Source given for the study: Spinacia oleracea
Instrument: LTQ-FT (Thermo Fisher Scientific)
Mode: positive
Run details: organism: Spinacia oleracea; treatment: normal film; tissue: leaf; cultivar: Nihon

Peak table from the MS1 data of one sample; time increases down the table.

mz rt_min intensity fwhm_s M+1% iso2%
691.023 12.07 9.1e3 16 - -
345.528 12.07 8.0e3 12 - -
394.882 12.10 1.3e4 11 - -
460.693 12.10 1.2e4 11 - -
535.189 12.10 1.1e4 6 - -
394.876 12.10 1.0e4 4 - -
460.685 12.10 8.0e3 13 - -
368.555 12.10 7.6e3 8 - -
691.059 12.15 1.4e4 18 - -
614.276 12.15 1.4e4 29 - -
552.850 12.15 1.2e4 20 - -
394.896 12.15 8.5e3 31 - -
350.117 12.24 1.8e4 33 - -
245.077 12.24 1.2e4 8 - -
691.042 12.24 9.9e3 10 - -
385.129 12.27 1.4e4 8 - -
346.055 12.34 2.1e4 10 - -
376.162 12.34 1.1e4 10 - -
245.077 12.37 1.9e4 12 12 -
611.289 12.37 1.3e4 21 - -
691.096 12.40 1.1e4 18 - -
614.314 12.40 1.0e4 14 - -
614.305 12.47 1.3e4 16 - -
469.354 12.47 9.4e3 18 - -
286.104 12.50 1.2e4 16 - -
173.128 12.50 7.9e3 6 - -
691.071 12.54 1.9e4 12 - -
552.861 12.54 1.5e4 10 - -
921.421 12.54 1.1e4 10 - -
460.720 12.54 1.1e4 12 - -
502.601 12.54 9.7e3 10 - -
173.128 12.57 2.4e4 8 - -
1232.792 12.57 1.8e4 14 70 32
614.287 12.57 1.7e4 10 - -
321.166 12.57 1.7e4 12 - -
789.794 12.57 1.5e4 17 - -
380.301 12.57 1.3e4 16 - -
394.903 12.57 1.2e4 23 - -
1105.695 12.57 1.2e4 12 - -
425.280 12.57 1.0e4 23 - -
